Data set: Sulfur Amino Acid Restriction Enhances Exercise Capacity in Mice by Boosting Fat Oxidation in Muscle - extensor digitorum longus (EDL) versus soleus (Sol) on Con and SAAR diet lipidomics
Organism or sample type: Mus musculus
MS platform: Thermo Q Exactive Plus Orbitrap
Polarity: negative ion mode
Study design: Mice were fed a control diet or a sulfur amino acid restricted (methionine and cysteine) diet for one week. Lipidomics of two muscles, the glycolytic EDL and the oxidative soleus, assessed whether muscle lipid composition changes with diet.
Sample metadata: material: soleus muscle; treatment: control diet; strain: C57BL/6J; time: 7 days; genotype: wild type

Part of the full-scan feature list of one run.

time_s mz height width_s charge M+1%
1089 808.741 1.5e5 14 - -
1089 758.941 1.5e5 13 - -
1089 812.736 1.0e5 11 - -
1089 761.300 1.0e5 22 - -
1091 907.760 6.2e5 14 1 57
1091 860.512 4.2e5 11 1 51
1091 883.717 2.5e5 15 1 61
1091 999.785 2.2e5 20 - -
1091 760.309 1.9e5 22 1 54
1092 741.616 9.3e5 107 - -
1092 950.775 8.7e5 17 1 25
1092 782.724 5.3e5 11 1 44
1092 957.776 4.8e5 18 1 63
1092 981.859 4.2e5 11 1 71
1092 605.624 2.4e5 43 1 43
1092 929.699 1.2e5 10 1 89
1094 738.699 6.0e5 11 - -
1094 748.989 1.1e5 39 - -
1095 933.776 6.3e5 14 1 53
1095 505.499 3.7e5 11 1 36
1095 843.854 3.3e5 13 1 70
1095 697.534 3.0e5 7 1 38
1095 927.728 2.9e5 15 1 48
1095 909.731 2.9e5 14 - -
1095 910.736 2.7e5 14 1 71
1095 724.487 1.7e5 15 - -
1095 935.744 1.6e5 46 - -
1095 906.852 1.4e5 11 - -
1095 975.741 1.3e5 8 - -
1095 956.719 1.2e5 6 - -
1095 780.709 1.1e5 14 - -
1095 879.833 1.1e5 10 - -
1096 953.745 3.6e5 21 1 50
1096 936.751 2.1e5 18 - -
1096 747.479 1.5e5 21 2 84
1096 725.492 1.5e5 21 2 90
1098 979.761 1.7e5 20 - -
1098 393.172 9.8e4 67 - -
1099 959.791 3.0e5 17 1 56
1099 625.449 2.5e5 15 1 40
1099 779.593 2.3e5 96 - -
1099 751.692 1.2e5 126 - -
1099 750.700 1.1e5 8 - -
1099 742.995 1.0e5 38 - -
1099 774.638 9.9e4 98 - -
1099 879.686 9.9e4 15 - -
1101 826.426 4.1e5 13 1 41
1101 950.434 1.4e5 11 1 75
1102 976.790 7.7e5 18 1 43
1102 757.611 4.2e5 106 - -
1103 662.913 1.3e5 73 - -
1103 980.768 1.1e5 17 - -
1105 760.306 2.1e5 15 - -
1105 905.701 1.7e5 21 - -
1105 757.647 1.2e5 107 - -
1106 796.740 3.2e5 10 1 51
1106 834.757 1.9e5 10 1 65
1106 667.662 1.5e5 26 - -
1106 915.912 1.4e5 15 1 58
1106 489.250 9.8e4 71 - -
1108 681.678 2.5e5 28 1 56
1108 752.717 2.4e5 11 1 53
1108 932.720 1.5e5 25 - -
1108 476.338 1.1e5 109 - -
1109 758.961 2.1e5 35 - -
1109 989.922 1.5e5 10 1 79
1109 551.338 1.2e5 116 - -
1110 590.286 1.8e5 7 - -
1110 971.873 1.1e5 11 - -
1112 764.714 1.9e5 10 - -
1112 309.280 1.0e5 142 - -
1113 860.772 1.4e5 17 1 58
1115 935.791 3.6e5 11 1 59
1115 836.773 1.8e5 17 1 44
1116 934.786 2.9e5 11 - -
1116 931.716 2.2e5 17 - -
1116 911.748 1.7e5 11 1 62
1116 938.766 1.3e5 11 1 62
1116 290.969 1.1e5 117 - -
1116 747.981 1.0e5 8 - -
1117 829.590 2.2e5 7 1 53
1117 934.735 1.8e5 18 - -
1117 410.162 1.5e5 39 - -
1117 937.760 1.4e5 10 - -
1117 258.921 1.3e5 49 - -
1119 639.465 6.2e5 15 1 43
1119 888.542 2.6e5 11 1 54
1119 961.806 1.3e5 26 1 69
1120 633.656 4.4e5 39 1 52
1120 885.901 3.9e5 10 1 63
1120 810.757 3.7e5 13 1 44
1121 766.730 3.9e5 10 1 49
1121 647.672 2.8e5 25 1 46
1121 737.705 1.0e5 33 - -
1123 661.687 5.0e5 36 1 55
1123 777.617 1.3e5 116 - -
1124 507.515 7.9e5 15 1 36
1124 725.563 5.2e5 11 1 64
1124 675.703 3.8e5 40 - -
1124 337.311 1.5e5 229 - -
